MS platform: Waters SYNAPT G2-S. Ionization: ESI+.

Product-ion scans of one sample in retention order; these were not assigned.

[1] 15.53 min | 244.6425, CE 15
Product m/z = 234.1116 224.0886 220.1374 208.1131 190.9991 179.0903 175.9809 175.0891 156.0340 137.0992 118.0657 105.0703
rel_int = 19.3 20.0 20.0 14.7 33.3 16.3 19.3 12.5 10.4 100.0 52.6 47.4

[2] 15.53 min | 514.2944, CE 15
Product m/z = 514.2924 503.1698 457.2171 456.2228 455.2405 455.2177 454.2372 427.2158 318.1896 307.2027 271.1785 249.1618 247.1468 214.1216 193.0981 179.0983 178.1272 178.0885 177.1270 176.1404 152.0728 112.0752
rel_int = 100.0 6.4 6.6 28.9 18.2 75.8 23.0 6.8 4.7 12.0 6.2 7.4 5.9 5.9 11.8 4.8 8.0 9.6 4.6 4.5 5.4 5.2

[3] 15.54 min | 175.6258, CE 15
Product m/z = 128.3026 125.2107 97.4142
rel_int = 88.0 72.0 100.0

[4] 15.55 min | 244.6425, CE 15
Product m/z = 224.0262 205.0543 203.0677 199.7901 191.0030 189.0582 188.0961 180.0635 177.1391 155.0895 119.0726 115.0534 103.1324 97.0274
rel_int = 55.8 30.8 36.5 100.0 92.3 90.4 50.0 30.8 28.9 30.8 67.3 55.8 38.5 26.9

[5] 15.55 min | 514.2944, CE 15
Product m/z = 514.2903 457.2099 456.2406 456.2190 455.2191 454.2368 436.1925 428.2299 428.2179 427.2241 367.1605 336.1943 335.1975 334.2131 289.1893 261.1596 223.1565 204.1396 180.1027 135.0813 119.0853 78.9844
rel_int = 100.0 7.1 8.5 16.7 96.2 22.9 13.3 15.2 7.5 10.6 10.2 6.8 12.3 8.9 19.4 17.7 7.6 26.8 12.6 9.5 6.6 9.6

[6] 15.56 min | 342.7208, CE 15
Product m/z = 313.6877 313.6796 312.6909 285.1077 283.1387 277.0847 274.9607 269.0226 266.1390 241.1565 231.8149 231.1579 211.0926 193.1353 189.1285 169.1803 158.9703 154.1037 140.1102 134.9939 91.0591 57.9455
rel_int = 53.7 59.5 48.8 46.2 60.4 100.0 61.1 46.3 41.3 53.7 59.5 43.8 69.4 81.2 56.2 72.7 43.8 41.3 70.3 44.6 44.6 43.8

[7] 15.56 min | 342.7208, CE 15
Product m/z = 320.1504 314.1873 313.6820 313.1846 291.1376 286.1785 283.1583 259.1803 238.0583 202.1602 189.0548 188.1082 179.0969 171.0979 167.0714 161.0715 153.1169 146.0903 138.0550 112.0763 109.1008 78.9858
rel_int = 20.6 28.9 87.2 94.4 21.1 23.9 55.6 20.0 26.7 51.7 40.6 36.6 23.3 32.8 29.4 19.4 100.0 25.0 20.0 48.3 19.4 53.3

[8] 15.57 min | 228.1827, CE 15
Product m/z = 215.0883 213.1628 206.1142 205.0848 202.0992 194.9805 192.9782 189.7699 186.1261 169.1113 168.0525 164.9881 152.1104 151.1114 149.0947 134.0774 125.0591 124.0785 121.1030 105.0545 104.0504 93.0695
rel_int = 20.8 29.2 25.7 19.4 17.4 20.8 45.1 21.5 15.3 36.8 20.1 16.0 20.8 22.2 15.9 34.7 100.0 23.5 23.6 34.7 63.9 25.0

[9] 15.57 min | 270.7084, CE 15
Product m/z = 253.1295 252.1255 252.1196 223.2146 211.1150 194.0833 188.1353 184.1441 178.1213 178.0864 167.0984 161.1104 155.0976 154.1030 150.0939 126.0902 121.0892 113.0607 112.0748 103.0534 95.0834 78.9849
rel_int = 26.5 26.5 25.4 43.1 27.1 100.0 37.6 55.8 35.9 41.4 25.4 34.3 53.6 26.5 74.6 46.4 25.9 25.4 27.6 26.0 25.4 35.9

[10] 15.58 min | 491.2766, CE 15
Product m/z = 491.2765 434.2014 433.2289 433.2043 432.2032 431.2300 414.1926 378.1784 325.6610 294.1705 276.1606 266.1761 219.1021 201.0918 193.1252 191.1061 174.1016 163.1126 107.0870
rel_int = 31.2 4.6 3.7 21.1 100.0 4.1 4.7 3.9 3.4 25.4 4.9 8.1 3.5 3.9 4.5 4.3 4.1 10.7 3.4

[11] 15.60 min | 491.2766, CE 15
Product m/z = 491.2752 434.2060 433.2073 432.2035 414.1924 386.2013 295.1723 294.1699 276.1597 276.0873 266.1787 237.1104 233.1396 191.1052 163.1155 126.0586 122.0685
rel_int = 27.7 7.0 25.5 100.0 10.9 3.0 5.0 11.3 6.6 3.8 7.5 3.5 4.5 7.0 6.9 3.5 3.8

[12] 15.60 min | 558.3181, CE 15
Product m/z = 558.3163 519.8965 502.2262 501.2632 501.2468 501.2290 500.2498 500.2327 499.2530 499.2450 498.2565 439.1884 431.1432 362.1967 345.1681 263.1782 259.1344 249.0640 238.1430 230.1550 180.1059 138.0919
rel_int = 29.3 11.9 9.5 15.6 14.9 12.3 35.6 32.7 36.4 100.0 13.1 12.8 7.3 8.7 13.5 14.9 8.1 14.0 8.6 10.0 20.9 6.7

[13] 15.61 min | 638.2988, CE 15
Product m/z = 614.6822 603.1618 587.2864 586.5411 573.6641 565.9786 565.2200 546.0393 541.1701 526.5731 497.5700 426.3634 408.8316 404.8335 363.1641 297.3460 292.1525 259.1145 251.1655 155.0704 126.0929 69.0341
rel_int = 45.6 76.2 45.6 62.7 42.4 39.7 43.5 55.3 53.7 55.8 61.1 46.7 48.3 46.7 70.8 57.4 45.1 44.0 45.6 91.7 98.7 100.0

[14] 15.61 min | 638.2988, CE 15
Product m/z = 621.2696 590.4807 578.3271 578.2321 577.7911 542.6782 517.2298 509.7879 509.2108 472.1482 431.1801 345.1520 304.1501 259.1208 245.8044 241.1565 241.1089 196.1311 166.1231 155.0712 125.1091 69.0338
rel_int = 7.8 8.8 8.0 9.2 10.9 12.6 9.9 8.0 12.0 12.0 7.9 13.9 9.0 16.4 22.7 8.4 12.8 8.2 9.7 36.6 8.4 100.0

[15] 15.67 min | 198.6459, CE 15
Product m/z = 196.1025 194.1219 189.0987 189.0566 167.8103 166.0847 155.8923 154.1766 149.9839 148.8103 144.1278 143.1322 126.1357 113.8913 96.1219 94.0081 69.9734 59.0264
rel_int = 30.5 11.7 100.0 72.7 10.9 45.3 45.3 18.0 27.3 65.6 12.5 18.0 57.0 21.1 16.4 16.1 37.5 50.8

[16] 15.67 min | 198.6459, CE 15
Product m/z = 194.0828 189.0596 180.1020 153.1467 145.8325 113.0597 82.0674
rel_int = 57.5 14.9 20.2 60.6 100.0 39.4 73.3

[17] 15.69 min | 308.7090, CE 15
Product m/z = 296.1927 291.1679 279.1769 252.1156 249.1574 222.1493 221.1271 200.1400 193.1310 178.1273 174.0642 163.1112 159.0783 153.0029 147.1068 135.9967 134.9935 123.1185 113.0793 91.0561 79.0504 78.9833
rel_int = 23.6 20.5 50.2 42.3 100.0 20.5 28.0 26.2 50.2 25.8 22.7 39.1 43.6 22.2 20.5 26.2 26.2 32.0 26.2 30.7 28.9 28.9

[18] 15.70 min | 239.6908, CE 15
Product m/z = 210.1611 208.1321 206.1158 194.1025 164.1104 164.0714 156.1037 154.0726 152.1044 143.1195 137.1072 136.0753 135.0815 134.0624 130.0650 123.0596 121.0471 119.0889 112.0769 108.0801 103.0569 88.0421
rel_int = 100.0 11.1 14.3 13.8 11.6 18.0 8.5 10.1 10.1 12.5 23.3 15.9 42.3 31.2 9.5 9.0 25.9 10.6 18.5 11.1 9.5 42.3

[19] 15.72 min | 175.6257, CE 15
Product m/z = 139.3454 133.3558 121.0299 107.0872 81.0460
rel_int = 53.1 100.0 71.3 36.3 36.7

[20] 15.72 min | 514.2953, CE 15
Product m/z = 514.2932 458.2135 457.2170 456.7433 456.2283 456.2160 456.1987 455.2275 455.2169 454.2321 430.4431 428.2286 427.2227 378.3834 261.1948 261.1611 214.1247 205.1387 204.1344 180.1028 177.1263 161.1315
rel_int = 100.0 8.8 10.6 8.3 18.9 11.4 6.9 20.9 77.8 14.4 12.1 7.5 17.9 8.1 6.7 9.8 7.9 6.5 7.8 8.7 6.3 10.9

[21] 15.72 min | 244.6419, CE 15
Product m/z = 207.0331 201.0995 190.9999 188.0972 174.1826 134.0989 93.0696
rel_int = 28.4 19.8 100.0 34.6 28.4 25.9 24.3

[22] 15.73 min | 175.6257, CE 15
Product m/z = 167.9506 160.0519 135.0117 94.9159
rel_int = 100.0 30.2 33.3 55.6

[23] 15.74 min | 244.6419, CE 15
Product m/z = 219.1478 207.0311 206.1145 204.1604 195.0904 192.9775 180.1192 178.0863 168.0638 147.0099 146.0959 145.0767 139.0825 126.0927 123.0678 121.0323
rel_int = 14.4 15.5 32.0 50.5 16.5 18.6 48.5 47.4 33.0 27.8 66.0 42.3 100.0 25.8 36.1 37.1

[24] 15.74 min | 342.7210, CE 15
Product m/z = 338.8524 324.0769 313.6888 313.6812 313.1847 312.1750 303.2161 297.0636 294.8488 284.0970 255.9624 248.1611 244.1635 207.1212 189.0586 183.1266 176.1070 134.9904 118.1058 112.0763 76.9817 74.9466
rel_int = 46.7 36.0 53.3 46.7 40.0 32.0 100.0 60.6 48.7 45.3 38.0 38.0 37.3 33.3 34.0 38.7 37.3 34.7 48.7 30.7 47.3 56.4

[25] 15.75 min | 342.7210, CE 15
Product m/z = 317.2236 315.1955 313.7434 313.6799 313.1857 295.1566 285.1481 279.1694 271.1138 270.3398 267.1339 266.1377 250.1638 244.2583 244.1662 243.1612 216.1565 202.1541 200.0487 157.0649 154.1252 113.0810
rel_int = 25.5 30.1 90.9 42.5 100.0 34.6 26.8 60.1 28.8 72.6 49.7 41.2 37.3 31.4 32.7 25.5 39.2 52.9 34.6 43.1 33.3 30.7

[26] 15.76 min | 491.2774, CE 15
Product m/z = 491.2733 434.2070 433.2077 433.1984 432.2042 415.1940 414.1952 411.8494 386.2031 312.1815 295.1734 294.1687 266.1759 163.1125 112.0757
rel_int = 20.4 5.4 24.3 6.3 100.0 5.5 10.7 3.4 4.8 3.1 3.8 15.3 3.4 9.9 3.6

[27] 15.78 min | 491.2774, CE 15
Product m/z = 491.2759 434.2168 434.2029 433.2046 432.2035 420.0445 414.2051 414.1940 294.1772 294.1692 276.1585 276.0903 266.1741 191.1077 163.1117 153.1153 123.0803
rel_int = 32.4 5.7 3.7 20.1 100.0 3.8 5.0 7.5 7.7 20.3 8.7 3.5 7.4 6.0 8.7 4.0 4.7

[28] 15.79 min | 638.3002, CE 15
Product m/z = 635.5175 617.7404 605.0709 581.2507 577.9380 526.6698 523.4744 486.9536 467.1548 464.4566 445.0455 369.9428 345.1545 326.0217 323.2697 259.0082 231.1866 222.2013 222.0092 216.1456 155.0703 69.0351
rel_int = 48.9 28.8 30.6 61.7 44.8 31.5 34.3 39.3 38.4 41.6 36.6 35.6 58.1 31.1 51.7 34.3 32.0 33.8 29.7 32.4 64.0 100.0

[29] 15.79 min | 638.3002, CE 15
Product m/z = 631.0331 612.5892 601.5993 588.3408 537.2413 507.2598 477.1832 461.2190 447.0809 428.1462 421.3271 417.2527 341.7275 332.8643 308.2264 303.9951 259.1217 259.1108 173.0844 155.0758 155.0702 69.0341
rel_int = 17.5 16.5 21.0 16.8 17.9 30.1 17.9 17.2 19.3 24.5 23.5 19.6 43.8 27.3 18.6 29.8 18.6 17.6 20.6 27.1 35.3 100.0

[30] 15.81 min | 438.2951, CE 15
Product m/z = 438.2925 411.2206 401.6997 385.6645 380.2261 379.2226 378.1934 375.2054 352.2320 351.2258 335.2275 313.1133 310.1800 309.1820 304.7124 281.1814 248.1577 225.1301 224.1279 179.1086 161.0982 110.0618
rel_int = 100.0 21.9 13.0 13.0 17.7 61.4 8.6 12.2 12.6 10.7 9.7 8.0 10.7 44.9 12.6 26.6 10.3 11.1 16.8 8.4 8.0 14.9
